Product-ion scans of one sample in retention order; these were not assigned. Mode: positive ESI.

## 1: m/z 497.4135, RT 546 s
++++ (above 50% of base peak): [98.9827]
+++ (20-50%): [497.4139]
++ (5-20%): [267.1734 / 435.3615 / 457.3365 / 458.3423 / 494.5586]
+ (below 5%): [495.3238]

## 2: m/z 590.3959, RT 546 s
++++ (above 50% of base peak): [587.5458 / 590.3990]
+++ (20-50%): [117.0887 / 273.1834 / 588.5502]
++ (5-20%): [87.0465 / 103.0351 / 118.0932 / 175.1317 / 186.1217 / 234.1833 / 310.3117 / 531.2424 / 582.7228 / 584.8954 / 587.4441 / 588.1362 / 588.8810]

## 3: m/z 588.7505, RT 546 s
++++ (above 50% of base peak): [585.4703 / 586.4731]
+++ (20-50%): [87.0431 / 117.0900 / 118.0948 / 121.1000 / 175.1251 / 233.1737 / 244.1722 / 247.8333 / 358.2547 / 363.0800 / 435.3668 / 475.1847 / 569.5059 / 585.4285 / 586.0492]
++ (5-20%): [81.0272]

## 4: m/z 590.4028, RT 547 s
++++ (above 50% of base peak): [587.5477]
+++ (20-50%): [588.5497 / 590.3996]
++ (5-20%): [81.0321 / 117.0903 / 158.1540 / 175.1302 / 186.1232 / 244.1658 / 310.3091 / 399.8717 / 529.4668 / 532.2549 / 586.4725 / 587.3033 / 587.4133 / 588.3845 / 588.9005]

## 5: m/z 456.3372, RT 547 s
++++ (above 50% of base peak): [79.0550 / 98.9868 / 109.0654 / 123.1158 / 125.1329 / 147.1226 / 157.1458 / 216.1936 / 239.1772 / 355.8633 / 439.2622]
+++ (20-50%): [83.0489 / 89.0568 / 109.1008 / 179.0827 / 215.0297 / 415.2351 / 454.3231]

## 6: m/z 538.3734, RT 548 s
++++ (above 50% of base peak): [538.3768]
+++ (20-50%): [282.2772 / 536.4017 / 536.4814]
++ (5-20%): [87.0432 / 99.0858 / 102.0908 / 260.1522 / 281.2929 / 299.3084 / 332.1819 / 401.2487 / 435.3693 / 499.2750 / 527.8964 / 535.8864 / 536.3267 / 536.6143]

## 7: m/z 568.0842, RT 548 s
++++ (above 50% of base peak): [282.2784 / 310.3090 / 565.5664]
+++ (20-50%): [311.3146 / 566.5737]
++ (5-20%): [175.1299 / 281.2958 / 283.2803 / 299.3026 / 309.3266 / 327.3352]
+ (below 5%): [117.0960 / 312.3160]

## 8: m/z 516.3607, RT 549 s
++++ (above 50% of base peak): [516.3625]
+++ (20-50%): [86.1034 / 98.9844 / 113.1367 / 176.9625 / 502.4198 / 513.4163 / 514.3871]
++ (5-20%): [84.0445 / 87.0469 / 88.0417 / 170.0893 / 177.1136 / 277.2077 / 336.2474 / 513.3342 / 513.5476 / 514.3439]

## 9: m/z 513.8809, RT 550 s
++++ (above 50% of base peak): [97.0992 / 256.2659 / 283.2653 / 284.2738 / 313.2749 / 366.1500 / 469.3102]
+++ (20-50%): [89.0590 / 98.9860 / 100.9917 / 145.1215 / 185.1938 / 289.1444 / 437.2392 / 475.3754 / 505.3724 / 510.4130 / 511.2886]

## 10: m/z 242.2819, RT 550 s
++++ (above 50% of base peak): [242.2834]
++ (5-20%): [85.1001]
+ (below 5%): [99.0763 / 144.1379 / 190.8683]

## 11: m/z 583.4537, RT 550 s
++++ (above 50% of base peak): [583.4553]
++ (5-20%): [117.0888 / 175.1324 / 186.1207 / 244.1657 / 283.2658 / 580.5515 / 581.2523]
+ (below 5%): [81.0679 / 133.0890 / 146.1157 / 215.1488 / 233.1743 / 322.2773 / 349.2594 / 496.3379 / 580.2492 / 580.4779]

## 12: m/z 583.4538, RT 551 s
++++ (above 50% of base peak): [583.4537]
+ (below 5%): [101.0596 / 117.0893 / 118.0985 / 135.1038 / 137.1080 / 157.1227 / 175.1333 / 177.1161 / 186.1273 / 215.1426 / 282.2809 / 351.2491 / 400.7774 / 505.3386 / 580.5424 / 581.2669 / 581.5286]

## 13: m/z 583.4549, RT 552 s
++++ (above 50% of base peak): [583.4543]
++ (5-20%): [581.4096]
+ (below 5%): [108.0840 / 109.1012 / 117.0906 / 185.1162 / 186.1245 / 215.1478 / 255.1527 / 261.7129 / 281.3024 / 283.2801 / 307.2747 / 310.3092 / 431.3741 / 559.3876 / 580.2390 / 580.5533]

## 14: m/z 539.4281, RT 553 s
++++ (above 50% of base peak): [539.4294]
+++ (20-50%): [282.2755 / 537.5349]
++ (5-20%): [89.0560 / 98.1035 / 175.1347 / 201.9133 / 217.1358 / 281.2910 / 283.2802 / 299.3018 / 369.3692 / 446.2177 / 536.5792 / 537.2502]
+ (below 5%): [175.0918 / 250.9618 / 515.3612]

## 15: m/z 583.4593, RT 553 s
++++ (above 50% of base peak): [583.4529]
++ (5-20%): [117.0899 / 244.1628 / 553.3818 / 580.2569 / 581.4156]
+ (below 5%): [95.0851 / 133.0659 / 202.0779 / 247.8311 / 280.2757 / 303.0881 / 369.3789 / 437.8680 / 560.3662 / 574.9819 / 580.5282 / 581.5781]

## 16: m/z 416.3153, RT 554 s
++++ (above 50% of base peak): [416.3109]
++ (5-20%): [76.0403 / 121.1047 / 135.1160 / 151.0640 / 163.1363 / 175.1521 / 206.1255 / 243.2136 / 271.1557 / 294.1858 / 297.2430 / 324.2773 / 339.2759 / 341.2772 / 400.2224 / 414.2295 / 414.2905]

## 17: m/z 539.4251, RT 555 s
++++ (above 50% of base peak): [282.2754 / 537.5420 / 539.4268]
+++ (20-50%): [87.0430 / 198.9062 / 281.2924 / 283.2818 / 299.3090]
++ (5-20%): [98.9824 / 157.1205 / 199.9143 / 204.9857 / 256.2603 / 299.2453 / 479.3114 / 522.4928 / 537.3458 / 537.6129]

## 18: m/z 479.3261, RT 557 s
++++ (above 50% of base peak): [98.9830]
++ (5-20%): [116.9918 / 267.1711 / 435.3605 / 479.3241]
+ (below 5%): [100.9861 / 436.3572]

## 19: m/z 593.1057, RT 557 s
++++ (above 50% of base peak): [117.0904 / 310.3110]
+++ (20-50%): [175.1304 / 215.1433 / 233.1684 / 311.2928]
++ (5-20%): [98.9874 / 99.0772 / 101.0960 / 135.1026 / 186.1256 / 235.1797 / 244.1658 / 273.1837 / 327.3449 / 545.3831 / 589.4099 / 591.3558]

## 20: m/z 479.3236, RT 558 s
++++ (above 50% of base peak): [98.9826]
+++ (20-50%): [267.1687 / 479.3237]
++ (5-20%): [268.1784 / 435.3584 / 436.3638]

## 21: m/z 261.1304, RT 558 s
++++ (above 50% of base peak): [261.1267]
++ (5-20%): [231.0257]
+ (below 5%): [107.0603]

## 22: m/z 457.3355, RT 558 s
++++ (above 50% of base peak): [457.3373]
++ (5-20%): [98.9870 / 125.1323 / 201.1543 / 289.1540 / 416.9518 / 455.3064]
+ (below 5%): [85.0292 / 159.1134 / 181.0815 / 280.0203 / 338.1790 / 356.2592 / 454.3363 / 455.3981]

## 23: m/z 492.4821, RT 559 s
++++ (above 50% of base peak): [98.9828]
+++ (20-50%): [264.2658 / 267.1732 / 435.3601]
++ (5-20%): [436.3757]
+ (below 5%): [133.0862]

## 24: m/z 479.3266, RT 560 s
++++ (above 50% of base peak): [98.9828]
+++ (20-50%): [435.3581 / 479.3226]
++ (5-20%): [267.1682 / 311.1327 / 436.3677]
+ (below 5%): [116.9926]

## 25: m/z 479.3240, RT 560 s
++++ (above 50% of base peak): [98.9827]
+++ (20-50%): [479.3238]
++ (5-20%): [267.1668 / 435.3549 / 436.3671]
+ (below 5%): [268.1880]

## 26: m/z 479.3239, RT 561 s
++++ (above 50% of base peak): [98.9824]
+++ (20-50%): [479.3223]
++ (5-20%): [267.1666 / 435.3555]
+ (below 5%): [436.3600]

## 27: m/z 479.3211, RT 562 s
++++ (above 50% of base peak): [98.9828]
+++ (20-50%): [479.3246]
++ (5-20%): [116.9921 / 267.1689 / 435.3583 / 436.3636]
+ (below 5%): [124.9357 / 268.1769]

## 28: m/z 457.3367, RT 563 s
++++ (above 50% of base peak): [457.3420]
+ (below 5%): [123.0437 / 147.1127 / 179.0655 / 270.2420 / 308.8319 / 319.8731 / 394.2144 / 415.0823 / 452.3456 / 455.0336 / 455.3329]

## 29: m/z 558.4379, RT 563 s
++++ (above 50% of base peak): [124.0857]
+++ (20-50%): [87.0427 / 270.2804]
++ (5-20%): [103.0412 / 125.0812 / 133.0780 / 165.0912 / 203.1219 / 266.9974 / 287.1786 / 301.2661 / 515.3120 / 536.5141 / 536.8893 / 538.5101 / 556.3580 / 556.4971 / 556.7064]

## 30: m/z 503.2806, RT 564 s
++++ (above 50% of base peak): [503.2845]
++ (5-20%): [95.0844 / 175.1248 / 195.0428 / 203.1739 / 215.0888 / 383.2946 / 415.2320 / 457.2776 / 458.2824 / 459.3396 / 485.3313 / 495.8454 / 500.2834 / 501.2418 / 501.2993 / 501.3464 / 501.3972]

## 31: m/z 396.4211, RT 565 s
++++ (above 50% of base peak): [82.0733 / 89.0569 / 109.0556 / 299.1566 / 394.2605]
+++ (20-50%): [175.1139 / 195.1187 / 226.0371 / 228.2326 / 230.1592 / 255.1154 / 325.3087 / 335.1325 / 394.2139 / 394.3962]

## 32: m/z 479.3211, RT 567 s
++++ (above 50% of base peak): [98.9828 / 479.3214]
++ (5-20%): [87.0427 / 124.9381 / 267.1720 / 311.1322 / 435.3608 / 436.3629]

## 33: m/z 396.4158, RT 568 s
++++ (above 50% of base peak): [396.4177]
++ (5-20%): [149.1308 / 178.9341 / 195.1176 / 239.1445 / 257.2588 / 302.1925 / 378.4010 / 379.3243 / 394.2654]
+ (below 5%): [81.0708 / 147.1150 / 158.9653 / 215.0891 / 231.1091 / 295.1802 / 378.3262]

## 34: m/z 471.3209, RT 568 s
++++ (above 50% of base peak): [471.3272]
++ (5-20%): [89.0607 / 101.0617 / 131.0726 / 147.0440 / 162.9049 / 174.1337 / 184.1042 / 192.1506 / 352.2940 / 393.1816 / 408.2484 / 448.0268 / 468.3327 / 468.3844 / 469.1977 / 469.3583 / 469.4361]

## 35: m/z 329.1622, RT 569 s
++++ (above 50% of base peak): [329.1590]
++ (5-20%): [85.0613 / 155.0311 / 157.0863 / 217.8839 / 226.1689 / 236.9573 / 242.2787 / 254.2043 / 259.2437 / 270.2859 / 274.0681 / 326.9070 / 327.2053 / 327.3800]

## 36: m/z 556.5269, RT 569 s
++++ (above 50% of base peak): [124.0846 / 556.5342]
+++ (20-50%): [87.0427 / 237.2188 / 252.2669 / 256.2637 / 264.2709 / 268.2617 / 312.2549 / 536.5012 / 538.5187 / 553.3494 / 554.3455 / 554.4351]
++ (5-20%): [282.2913 / 318.2999 / 509.4003 / 539.5230]

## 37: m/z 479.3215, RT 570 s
++++ (above 50% of base peak): [98.9825 / 479.3239]
++ (5-20%): [267.1721 / 311.1384 / 435.3619]

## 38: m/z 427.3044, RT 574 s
++++ (above 50% of base peak): [427.3010]
++ (5-20%): [121.0992 / 217.1244 / 220.9550 / 369.1263 / 411.2974 / 424.5004 / 425.4305 / 425.4868]
+ (below 5%): [107.1270 / 181.0547 / 425.1787]

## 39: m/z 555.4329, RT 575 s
++++ (above 50% of base peak): [124.0854 / 264.2686 / 536.5013 / 555.4344]
+++ (20-50%): [265.2750 / 282.2804 / 553.3409]
++ (5-20%): [87.0446 / 89.0571 / 98.9857 / 125.0894 / 252.2663 / 300.2874 / 312.2514 / 509.0800 / 518.4987 / 519.4986 / 552.4614]

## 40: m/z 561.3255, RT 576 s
++++ (above 50% of base peak): [124.0861 / 559.3807 / 561.3260]
++ (5-20%): [98.9829 / 125.0580 / 151.1452 / 168.0789 / 215.1735 / 264.2828 / 282.2755 / 412.2866 / 461.3574 / 503.3194 / 515.3156 / 516.3345 / 545.5279 / 559.4389 / 559.5029]

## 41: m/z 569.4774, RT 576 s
++++ (above 50% of base peak): [569.4781]
++ (5-20%): [77.0583 / 139.1497 / 147.0630 / 151.1466 / 186.1213 / 202.0702 / 215.1746 / 241.1933 / 284.2875 / 332.7635 / 341.3182 / 440.1514 / 552.5276 / 560.3691 / 566.5668 / 567.3535 / 567.8824]

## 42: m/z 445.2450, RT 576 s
++++ (above 50% of base peak): [445.2396]
+++ (20-50%): [443.3378]
++ (5-20%): [87.0426 / 123.0417 / 167.1772 / 176.1497 / 187.0303 / 237.1115 / 300.1463 / 309.1273 / 369.2269 / 399.2382 / 401.2303 / 401.3070 / 425.4792 / 441.6986 / 442.9184]
+ (below 5%): [437.8635]

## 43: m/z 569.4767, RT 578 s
++++ (above 50% of base peak): [569.4755]
++ (5-20%): [115.0785 / 282.2772 / 311.3153 / 552.5554 / 566.5594]
+ (below 5%): [83.0811 / 86.0566 / 132.1017 / 147.1091 / 153.0872 / 175.1313 / 283.2896 / 389.2135 / 459.3890 / 475.2923 / 508.3400 / 567.3381]

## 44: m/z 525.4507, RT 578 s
++++ (above 50% of base peak): [525.4439]
++ (5-20%): [87.0552 / 125.0946 / 126.0936 / 163.1125 / 176.1226 / 250.2543 / 264.2654 / 268.2590 / 283.1769 / 298.0808 / 345.2121 / 406.2715 / 511.4577 / 522.3286 / 523.2932 / 523.5975 / 523.6486]

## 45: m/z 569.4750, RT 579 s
++++ (above 50% of base peak): [569.4767]
+ (below 5%): [99.0782 / 143.0586 / 285.2996 / 309.3239 / 310.2759 / 353.1224 / 534.5237 / 535.7711 / 552.5412 / 557.9578 / 566.5620 / 566.9113 / 567.1284 / 567.3553 / 567.5289 / 567.5671 / 567.8678]

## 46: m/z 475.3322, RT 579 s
++++ (above 50% of base peak): [98.9827]
+++ (20-50%): [435.3588]
++ (5-20%): [267.1738 / 472.3350 / 473.3103]
+ (below 5%): [436.3863 / 475.3275]

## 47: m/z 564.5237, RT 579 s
++++ (above 50% of base peak): [282.2787 / 561.3202 / 562.3256]
+++ (20-50%): [310.3107]
++ (5-20%): [89.0553 / 262.2500 / 267.1734 / 283.2718 / 292.1438 / 327.3310 / 456.9694 / 479.3224 / 509.3318 / 515.3185 / 547.4895 / 548.5261 / 562.4255 / 564.5181]

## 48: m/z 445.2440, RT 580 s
++++ (above 50% of base peak): [443.3348 / 445.2390]
+++ (20-50%): [443.2780]
++ (5-20%): [149.0177 / 295.1523 / 295.1823 / 337.3446 / 342.1938 / 383.1167 / 385.1987 / 399.2233 / 407.3491 / 428.2037 / 443.2299]
+ (below 5%): [427.1975 / 429.0299 / 442.9069]

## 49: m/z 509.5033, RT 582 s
++++ (above 50% of base peak): [509.4989]
+++ (20-50%): [253.2612 / 254.2421 / 282.2849 / 507.3362]
++ (5-20%): [161.0798 / 175.1313 / 177.1097 / 272.2219 / 274.3205 / 283.1759 / 283.2603 / 299.3265 / 307.1622 / 327.2076 / 342.8336 / 506.5885 / 507.5459]

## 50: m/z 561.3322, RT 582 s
++++ (above 50% of base peak): [559.3800 / 561.3251]
+++ (20-50%): [124.0854]
++ (5-20%): [87.0385 / 137.0858 / 245.1146 / 262.2526 / 282.2789 / 310.3067 / 341.7811 / 420.4404 / 505.2957 / 515.3348 / 516.7838 / 547.4880 / 558.3968 / 559.5085]
+ (below 5%): [125.0813]

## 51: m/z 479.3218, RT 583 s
++++ (above 50% of base peak): [479.3250]
+++ (20-50%): [98.9832]
++ (5-20%): [116.9940 / 124.9373 / 435.3509 / 436.3611]
+ (below 5%): [89.0533 / 99.9462 / 133.9877 / 145.0437 / 157.1152 / 179.1746 / 267.1711 / 283.1824 / 311.1376 / 410.9962 / 421.2537 / 454.1534]

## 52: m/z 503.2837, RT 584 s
++++ (above 50% of base peak): [503.2837]
++ (5-20%): [168.0687 / 176.1333 / 209.1165 / 350.9357 / 411.2785 / 461.3758 / 487.3487 / 501.3387 / 501.3908]
+ (below 5%): [98.9849 / 109.0761 / 117.0871 / 133.0864 / 339.2763 / 387.2247 / 457.2870 / 486.3551]

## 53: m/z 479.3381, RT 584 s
++++ (above 50% of base peak): [98.9827]
++ (5-20%): [80.9648 / 100.9855 / 116.9916 / 124.9378 / 267.1634 / 352.9038 / 435.3522 / 436.3679 / 476.2863 / 476.4044]
+ (below 5%): [87.0428 / 249.1329 / 281.7802 / 294.2113 / 311.1431 / 401.7730 / 414.1255]

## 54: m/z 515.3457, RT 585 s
++++ (above 50% of base peak): [512.5002 / 513.3371 / 513.4768 / 513.5326]
+++ (20-50%): [117.9561 / 154.0800 / 221.1363 / 252.2601 / 257.2670 / 283.2636 / 301.1638 / 355.2523 / 373.1896 / 469.3152 / 469.3554 / 473.2695 / 510.5543 / 513.2975]

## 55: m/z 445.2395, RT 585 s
++++ (above 50% of base peak): [445.2372]
+++ (20-50%): [443.3352]
++ (5-20%): [342.1982 / 399.2269 / 443.2951]
+ (below 5%): [98.9802 / 141.1265 / 149.0571 / 199.0710 / 325.1223 / 351.9337 / 354.1302 / 357.7624 / 359.0378 / 427.3653 / 436.8720 / 442.0706 / 442.4095]

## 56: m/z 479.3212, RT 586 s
++++ (above 50% of base peak): [479.3251]
+++ (20-50%): [98.9825]
++ (5-20%): [267.1665 / 311.1400 / 435.3602]
+ (below 5%): [89.0605 / 107.9663 / 124.9367 / 236.7501 / 237.1473 / 336.2114 / 351.2943 / 365.1432 / 397.3127 / 422.0643 / 436.3547 / 477.2767 / 477.3130]

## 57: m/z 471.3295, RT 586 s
++++ (above 50% of base peak): [471.3268]
++ (5-20%): [133.0818 / 147.1152 / 226.9541 / 303.1302 / 394.2493 / 468.5395 / 469.3953 / 469.8177]
+ (below 5%): [87.0443 / 142.0550 / 241.0184 / 282.9777 / 283.2551 / 401.1367 / 410.3792 / 469.2666 / 469.3432]

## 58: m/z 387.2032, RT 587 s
++++ (above 50% of base peak): [387.1976]
+++ (20-50%): [385.2560]
++ (5-20%): [191.0376]
+ (below 5%): [80.9476 / 147.1085 / 153.0288 / 186.0713 / 187.1210 / 283.1479 / 338.3393 / 339.2130 / 341.1889 / 342.1925 / 369.0226 / 385.1479]

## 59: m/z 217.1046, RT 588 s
++++ (above 50% of base peak): [217.1040]
++ (5-20%): [80.9460 / 155.9682 / 174.1801 / 175.1229 / 188.1164 / 200.1999]
+ (below 5%): [157.0237]

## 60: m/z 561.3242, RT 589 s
++++ (above 50% of base peak): [559.3747 / 561.3246]
+++ (20-50%): [559.5186]
++ (5-20%): [124.0851 / 130.0703 / 240.9711 / 281.3055 / 282.2760 / 310.3065 / 372.6570 / 428.8842 / 479.3168 / 515.3135 / 516.3121 / 558.0732]
+ (below 5%): [125.0676 / 298.3029 / 519.0163]

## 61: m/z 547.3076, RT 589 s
++++ (above 50% of base peak): [479.3224]
+++ (20-50%): [545.3637 / 547.3132]
++ (5-20%): [111.0568 / 174.9896 / 242.9979 / 311.2318 / 335.0217 / 430.0923 / 480.3267 / 489.3432 / 491.3465 / 505.9802 / 533.2769 / 543.2972 / 545.2589 / 545.4052 / 545.5471]

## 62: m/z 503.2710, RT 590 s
++++ (above 50% of base peak): [457.2594 / 501.3397 / 501.3710]
+++ (20-50%): [98.9760 / 190.8990 / 273.1278 / 281.1677 / 295.2003 / 310.2790 / 341.1993 / 353.2367 / 399.2356 / 433.2424 / 459.3401 / 463.3656 / 485.3688 / 500.8450 / 501.4792]

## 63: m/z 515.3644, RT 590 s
++++ (above 50% of base peak): [87.0412 / 176.0687 / 190.8988 / 256.2639 / 274.0407 / 323.0249 / 332.8907 / 345.1265 / 427.2639 / 445.2334 / 450.0076 / 469.3158 / 479.3196 / 496.3825 / 512.4892 / 513.3862 / 513.4836 / 513.5164]

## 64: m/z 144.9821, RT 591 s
++++ (above 50% of base peak): [121.9650]
+++ (20-50%): [131.9600 / 144.9820]

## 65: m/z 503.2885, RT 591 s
++++ (above 50% of base peak): [503.2862]
+++ (20-50%): [457.2668]
++ (5-20%): [221.7931 / 235.2448 / 252.8770 / 309.7051 / 311.1546 / 399.2379 / 463.3967 / 497.8085 / 501.2843 / 501.3319 / 501.3786]
+ (below 5%): [357.2579 / 369.0555 / 437.1877 / 500.2755 / 500.3232]

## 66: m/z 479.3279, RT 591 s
++++ (above 50% of base peak): [479.3255]
+++ (20-50%): [98.9815]
++ (5-20%): [124.9339 / 311.1404]
+ (below 5%): [86.1025 / 137.0566 / 190.8959 / 267.1719 / 268.1652 / 309.0840 / 311.2905 / 359.2348 / 435.3555 / 436.3742 / 459.2287 / 459.3091 / 476.2745 / 477.1394]

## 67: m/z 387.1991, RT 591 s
++++ (above 50% of base peak): [387.1991]
+++ (20-50%): [385.2567 / 385.2909]
++ (5-20%): [87.0426 / 169.0719 / 283.1541 / 341.1912 / 370.2157]
+ (below 5%): [283.2575 / 339.3477]

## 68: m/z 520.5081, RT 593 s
++++ (above 50% of base peak): [264.2657 / 479.3239 / 520.5119]
+++ (20-50%): [87.0532 / 265.2705 / 282.2776 / 480.3203 / 517.3571]
++ (5-20%): [98.9831 / 124.0819 / 253.2703 / 263.2555 / 266.2720 / 478.9563 / 481.3282 / 490.5024 / 501.3024 / 503.4824]

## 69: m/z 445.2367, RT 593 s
++++ (above 50% of base peak): [445.2379]
+++ (20-50%): [443.3373]
++ (5-20%): [103.0723 / 269.0210 / 318.9953 / 357.1284 / 399.2379]
+ (below 5%): [210.0423 / 230.9754 / 322.1083 / 341.1814 / 400.2389 / 429.3448 / 443.1931]

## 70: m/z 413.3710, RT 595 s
++++ (above 50% of base peak): [110.0706 / 177.0988 / 411.1962 / 411.3026]
+++ (20-50%): [80.9458 / 109.0631 / 121.0677 / 129.0496 / 133.0982 / 137.1329 / 147.1148 / 149.1350 / 151.9403 / 152.0758 / 243.0730 / 356.2413 / 363.0458 / 396.3614]

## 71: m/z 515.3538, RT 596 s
++++ (above 50% of base peak): [515.3536]
++ (5-20%): [133.0858 / 235.1742 / 256.2644 / 264.2571 / 512.5108 / 513.3875]
+ (below 5%): [217.0469 / 225.1082 / 228.2074 / 339.1039 / 404.3796 / 464.0467 / 469.4334 / 496.3226 / 513.0158 / 513.3373 / 513.4976]

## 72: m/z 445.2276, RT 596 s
++++ (above 50% of base peak): [399.2385 / 443.3329]
+++ (20-50%): [443.3030]
++ (5-20%): [80.9481 / 163.1513 / 167.0661 / 205.1024 / 216.9234 / 331.1647 / 341.1957 / 364.9257 / 371.2429 / 386.1058 / 397.2581 / 412.2333]

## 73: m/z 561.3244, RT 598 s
++++ (above 50% of base peak): [559.3787 / 561.3273]
++ (5-20%): [102.1268 / 124.0824 / 264.2658 / 303.2271 / 399.2285 / 516.3221 / 545.5773 / 559.4288 / 559.5160]
+ (below 5%): [145.0831 / 282.2901 / 359.2019 / 423.2393 / 519.2747 / 547.5370 / 558.4738]

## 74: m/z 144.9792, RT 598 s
++++ (above 50% of base peak): [121.9655]
+++ (20-50%): [131.9589 / 144.9790]
+ (below 5%): [123.9568 / 133.9627]

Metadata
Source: Homo sapiens
Mass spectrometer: maXis impact HD
This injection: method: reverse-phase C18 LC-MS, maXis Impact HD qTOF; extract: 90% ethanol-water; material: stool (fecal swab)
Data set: American Gut Phase 1 - Metabolomics
Keywords: human, stool, fecal, metabolome
